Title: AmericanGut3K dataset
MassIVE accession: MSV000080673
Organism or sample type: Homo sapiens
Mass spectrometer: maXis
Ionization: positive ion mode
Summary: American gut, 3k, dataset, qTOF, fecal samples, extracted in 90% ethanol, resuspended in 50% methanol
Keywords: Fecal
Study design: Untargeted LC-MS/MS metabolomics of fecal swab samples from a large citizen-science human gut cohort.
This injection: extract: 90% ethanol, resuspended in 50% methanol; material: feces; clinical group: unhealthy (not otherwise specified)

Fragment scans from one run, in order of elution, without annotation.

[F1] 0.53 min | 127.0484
very strong:
127.0486
medium:
110.0205
weak:
116.9672, 84.9585, 113.9608, 84.9413

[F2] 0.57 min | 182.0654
very strong:
182.0646
strong:
159.9683, 141.9581
medium:
97.9664, 113.9622, 131.9714, 157.9738
weak:
103.0383, 150.0323, 107.0837, 136.0282, 84.9607, 165.0580, 126.0289, 135.0675, 152.9540, 95.9730, 111.9681, 167.0440, 163.9345, 158.9754, 141.0029, 96.9690, 143.9798

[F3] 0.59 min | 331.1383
very strong:
138.0897
strong:
331.1393, 139.0931
medium:
95.0728, 110.0951
weak:
140.1022, 231.0884, 94.0434, 130.0601, 156.0961, 116.0660, 248.0555, 285.1908, 146.0540, 147.0540, 256.9898, 138.0552, 246.0297, 270.1371, 285.9742, 222.0837, 265.9942, 197.0405, 239.0965, 288.1122, 188.0732, 329.2815, 90.9479, 175.1143, 329.1856, 156.0838, 163.0847, 186.0542, 257.0674, 329.0943, 201.1266

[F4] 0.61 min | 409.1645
very strong:
373.1591
strong:
325.1382, 391.1657
medium:
230.1346, 355.1495
weak:
212.1300, 86.0995, 247.1199, 196.1281, 392.1729, 374.1659, 164.1050, 152.0756, 168.1054, 230.0298, 326.1437, 288.2052, 126.0548, 115.0837, 174.0747, 328.1386, 389.0708, 128.1031, 195.1133, 201.0972, 257.1165, 367.0283, 375.1705, 117.0694, 125.0963, 167.0440, 219.1102, 180.0698, 262.8952, 399.0827, 170.0807

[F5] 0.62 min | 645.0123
very strong:
645.0145
strong:
475.9899, 552.6509, 414.4808, 408.0067
medium:
363.1730, 385.8338, 487.5441, 547.6705, 562.4388, 339.0871, 370.1547, 553.9716, 552.9538, 378.4141, 467.1039, 513.0715, 558.4474, 194.0875, 384.1005, 629.1728, 196.0490

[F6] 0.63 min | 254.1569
very strong:
195.1119
medium:
125.0697, 193.1138, 110.0701, 208.8389, 192.8948, 116.0687, 238.1098, 167.1220, 234.9590, 237.2143, 145.9908, 196.1152, 236.9412, 121.0493, 130.0490
weak:
169.9286, 177.9539, 131.0073

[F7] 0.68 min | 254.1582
very strong:
254.1607
strong:
195.1149
medium:
116.0680, 167.1198, 185.1028, 218.9952
weak:
208.0913, 212.9678, 225.0060, 151.0284, 162.9916, 196.1187, 214.0328, 220.0984, 168.1189, 243.0406, 109.0439, 139.0161

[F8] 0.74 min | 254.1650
very strong:
195.1116
strong:
167.1181
medium:
196.1108, 124.0381, 164.0158, 184.1080, 194.1317
weak:
134.9371, 234.9278

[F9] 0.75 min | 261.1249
very strong:
131.0041, 221.0026, 144.1010, 232.9292, 205.0094, 237.9033, 158.1371

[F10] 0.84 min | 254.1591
very strong:
254.1597
strong:
195.1119
weak:
194.0438, 125.0579, 125.0085, 196.1090, 195.9098, 167.1192, 195.0771

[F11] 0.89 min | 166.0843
very strong:
120.0781
medium:
84.9604, 143.9943
weak:
164.1140, 120.9524, 118.0549, 118.9427, 146.9386, 74.9516, 149.0562

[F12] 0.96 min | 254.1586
very strong:
254.1590, 195.1121
medium:
167.1188, 220.1082
weak:
192.1058, 196.1112, 232.9190, 89.0600, 211.9475, 161.0450, 125.0735, 237.1346, 239.1423, 101.9941, 238.9605, 188.9194, 206.0129, 151.1216, 168.0114, 139.9282, 234.9498, 125.0058, 194.1303, 136.0363, 216.9379

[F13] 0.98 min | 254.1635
very strong:
254.1610
strong:
195.1107
weak:
194.1256, 167.1131, 81.0711, 125.0753, 185.1078, 193.0939, 192.0819, 120.0828, 129.0493, 197.1168, 213.9159, 127.0363, 180.0628, 239.1507, 228.0238, 156.9724, 169.1178, 196.1169, 201.9858

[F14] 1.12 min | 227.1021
very strong:
227.0988
strong:
116.0688
medium:
127.0362, 161.9768
weak:
209.0609, 145.0388, 165.9440, 186.0522, 143.9557, 181.0994, 184.9705, 186.9527, 181.9507

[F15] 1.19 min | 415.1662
very strong:
379.1503
strong:
331.1285, 397.1596, 415.1689
medium:
380.1541, 145.0648, 120.0791, 246.1125, 398.1628, 267.1257, 253.1188, 162.0906, 228.1005, 183.0768, 351.1549, 134.0982, 332.1385
weak:
313.1192, 372.1761, 138.0516, 315.1317, 117.0673, 198.0898, 266.1767, 119.0730, 193.0502, 214.0564, 264.1233, 121.0861, 232.0683, 254.1211, 321.1890, 247.1124, 380.9236, 132.0775, 413.2516

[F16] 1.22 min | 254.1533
very strong:
195.1102
strong:
196.1155
medium:
167.1178, 125.0703, 158.0764, 237.1306
weak:
192.0418, 231.9340, 239.1553, 137.0406, 220.1172, 197.1229, 229.9747, 129.9881, 138.0913, 150.0925, 194.1273, 140.1385, 168.1234

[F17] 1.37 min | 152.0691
very strong:
152.0699
medium:
78.9951
weak:
82.0114, 99.0151, 122.0222, 110.0046, 135.0241, 93.0334, 110.0559

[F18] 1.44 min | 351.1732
very strong:
315.1538
strong:
267.1346, 333.1692
medium:
189.1211, 221.1252, 140.0700, 334.1695
weak:
349.1861, 269.1460, 267.1031, 283.0564, 351.1686, 268.1317, 127.0367, 338.9997, 174.0699, 190.1289, 136.0365, 349.0956, 215.0303, 187.0862, 265.0465, 320.8923, 112.0375, 209.1274, 318.2380, 120.0436, 297.1512, 348.9998, 143.1164, 201.0717, 266.0359, 171.1054, 276.0730, 291.1643, 306.8564

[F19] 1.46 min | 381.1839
very strong:
297.1430
strong:
363.1705
medium:
216.1200, 345.1660, 361.1909, 295.1672
weak:
203.0109, 235.0162, 313.2097, 219.1245, 320.0662, 173.1323, 331.1790, 139.0374, 117.9885, 296.1666, 355.9604, 172.0773, 170.0863, 166.1028, 256.0305, 254.1570, 207.0194, 258.1115, 191.0198, 281.1318, 366.0706, 377.1111, 144.1268, 331.2098, 344.1911, 362.1956, 251.1363, 180.0950, 253.0208, 299.1480

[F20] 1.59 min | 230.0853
very strong:
185.0238
strong:
125.0066, 186.0303
medium:
230.0865, 173.0748, 203.0580
weak:
167.0949, 111.0418, 198.9299, 164.9451, 213.0757, 126.0053, 181.0695, 187.0114, 187.0300, 219.0432

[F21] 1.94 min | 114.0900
very strong:
114.0912
medium:
90.9459

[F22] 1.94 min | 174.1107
very strong:
100.0747
medium:
174.1107
weak:
160.0357, 85.9607, 97.0638, 145.1313, 113.9607, 148.0141, 126.9653, 149.9144, 156.0993, 154.9636, 170.9566

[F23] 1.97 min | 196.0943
very strong:
196.0913
medium:
124.0464, 133.0851
weak:
89.0574, 115.9992, 132.0555, 153.1274, 124.0073, 134.9335

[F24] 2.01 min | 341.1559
very strong:
341.1556
medium:
282.1088, 236.1015
weak:
264.0953, 181.0601, 218.0910, 220.1050, 265.1017, 238.0759, 205.0701, 192.0757, 135.0570, 268.1271, 162.0662, 197.0987, 86.0938, 237.1033, 221.1122, 279.1564, 246.0907, 193.0832, 194.1022, 339.2780, 220.0709, 240.1289, 137.0755, 182.0640, 231.0924, 241.1133, 283.1118, 207.0771, 320.0781, 163.0497, 216.9989, 110.0721, 128.1252

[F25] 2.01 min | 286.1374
very strong:
211.1070
strong:
141.1007
medium:
169.0954, 115.0525, 212.1068, 241.0625
weak:
159.0182, 265.1311, 152.1073, 216.1239, 227.0805, 151.1138, 144.1041, 185.0886, 250.9911, 84.0812, 269.1661, 284.2991, 85.0388, 154.0861, 76.0378, 127.0222, 113.1054, 130.0818, 172.1122, 242.0639, 249.0702, 252.9894, 164.0816, 197.0918, 211.0698, 212.9134, 146.0703, 152.0567, 237.9057, 212.8426

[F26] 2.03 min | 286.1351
very strong:
211.1071
strong:
141.0999
medium:
241.0647, 286.1373, 144.1007, 169.0944, 212.1124, 113.0318, 242.0719, 227.0842
weak:
115.0481, 180.0760, 210.9688, 101.0680, 249.2679, 125.0047, 97.0623, 127.0189, 170.0842, 238.1090, 157.0545, 228.9069, 243.0555, 266.1228, 183.1087, 242.0105, 113.1030, 155.1188, 113.0621, 229.9482, 268.1092

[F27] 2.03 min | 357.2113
very strong:
357.2119
strong:
132.0670
medium:
209.0868, 226.1154, 167.0770
weak:
201.1255, 340.1952, 210.0675, 95.0835, 355.2023, 142.0568, 238.9298, 355.0475, 87.0995, 139.0871, 152.0690, 261.1316, 281.9844, 185.0551, 339.1459, 118.0876, 340.1537, 224.0804, 341.1145, 198.1411, 355.2589, 167.0311, 270.0084, 310.1382, 327.1540, 286.1778, 221.0941, 267.0943, 308.1263, 178.0467, 215.0060

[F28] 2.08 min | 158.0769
very strong:
131.0620
strong:
94.0398
medium:
139.0980, 125.0028
weak:
106.9946, 105.0407, 77.0214, 97.0731, 128.0806, 136.0542, 96.0514, 98.0811, 114.9722, 158.0788, 112.0842, 128.9438, 85.0745, 120.0448

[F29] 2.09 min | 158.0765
very strong:
131.0621
strong:
94.0402
weak:
125.0029, 139.0968, 127.0441, 147.0561, 96.0557, 158.0770, 127.0125, 105.0394, 133.0570, 140.0983, 131.0277, 126.0079, 128.0786

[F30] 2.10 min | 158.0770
very strong:
131.0623, 94.0399
medium:
139.0986
weak:
125.0027, 96.0576, 126.0087, 105.0395, 132.0655, 136.0482, 100.0215, 127.0442, 100.0974, 101.0670, 158.0778, 115.0840, 107.0498

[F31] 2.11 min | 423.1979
very strong:
423.1971
strong:
235.0814
medium:
292.1030, 165.0758, 207.0848
weak:
189.0773, 310.1108, 190.0622, 217.0703, 236.0832, 405.1706, 208.9680, 382.1053, 421.1056, 353.1746, 363.1753, 244.0956, 259.0544, 130.0482, 166.0859, 386.0572, 165.1049, 193.0726, 381.0586, 384.9810, 407.1929, 134.0666, 201.0769, 301.0894, 335.0272, 155.0440, 274.0782, 364.1902, 395.2018, 405.0957, 162.0681

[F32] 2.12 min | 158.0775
very strong:
131.0620
strong:
94.0398
medium:
139.0999
weak:
105.0390, 120.0461, 95.0450, 158.0766, 124.9992, 126.0118, 116.9758, 136.0541, 90.0347, 127.0434, 132.0550, 130.0532, 96.0532, 118.0661, 139.0489, 99.0913, 140.1029, 154.0541, 133.0529, 101.0317, 128.0480, 135.0400

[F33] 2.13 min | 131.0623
very strong:
131.0617
weak:
82.9324, 113.9632, 90.0374, 88.9871

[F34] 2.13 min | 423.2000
very strong:
423.1955
strong:
235.0813
medium:
292.1008, 218.0525
weak:
236.0848, 217.0909, 190.0628, 165.0774, 189.0762, 359.1582, 267.0668, 207.0932, 373.1213, 238.9269, 347.1081, 387.1472, 403.0069, 311.1172, 417.9994, 173.0550, 342.1474, 421.1621, 227.9993, 196.0570, 215.0637, 245.1581, 258.9241, 310.1086, 162.0621, 202.0545, 421.1126, 229.1154, 268.1272, 274.0885, 241.8896, 245.1115

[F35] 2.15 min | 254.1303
very strong:
239.1462
strong:
133.0846, 103.0382, 89.0573
medium:
177.1078, 195.1214, 191.0917, 121.0842, 77.9729, 147.0625, 163.0964, 131.0675, 183.1125
weak:
221.0676, 147.1053, 104.0426, 209.0672, 219.9280, 235.8661, 105.0423, 177.0371, 222.0789, 190.0925, 242.0288, 97.0409, 208.1248, 184.0698, 207.1210, 234.9463, 151.0931

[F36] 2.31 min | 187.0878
very strong:
187.0872
medium:
94.0406, 163.9365, 159.0166, 112.0724, 125.0019
weak:
118.9426, 163.0921, 149.0678, 119.9577, 158.0618, 136.9527, 171.0109, 114.9685, 123.1143, 181.1218, 139.1014, 159.0928, 127.0878, 130.0588, 144.9878, 97.0736, 101.9374, 146.9595

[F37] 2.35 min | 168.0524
very strong:
168.0524
medium:
84.9587, 125.9858, 139.0504, 143.9967, 126.9682, 127.0517, 155.0515
weak:
162.0045, 126.0426, 151.9353, 148.0528, 132.9809, 117.0370, 114.9676, 145.0192, 139.9815

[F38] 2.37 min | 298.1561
very strong:
283.1741
strong:
89.0588, 103.0375, 133.0852
medium:
177.1087, 251.1460, 131.0687
weak:
134.0890, 147.0670, 253.1305, 175.0961, 191.0883, 195.1219, 163.0942, 279.1476, 298.1588, 87.0423, 91.0725, 77.0589, 207.1216, 90.0605, 165.1109, 178.1117, 211.1067, 265.1307, 201.2583, 221.1422, 164.0969, 163.1275, 223.0543, 104.0348

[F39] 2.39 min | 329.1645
very strong:
103.0378, 265.1277
strong:
311.1352
medium:
191.0889, 103.0719, 209.0995, 147.0635, 235.1167
weak:
87.0424, 266.1331, 133.0834, 147.0992, 89.0581, 327.1788, 251.0954, 105.0422, 131.0694, 257.0753, 207.1266, 312.1287, 121.0851, 276.1334, 157.0747, 319.0703, 161.1846, 275.1212, 310.1891, 314.1794, 97.0992, 158.0916, 189.0726, 242.0882, 106.0612, 116.0671, 130.0495, 199.0759

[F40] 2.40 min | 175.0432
very strong:
175.0436
medium:
133.0360, 155.0480, 165.1439, 146.0382
weak:
151.0234, 150.0143, 143.9982, 115.0092, 119.0287
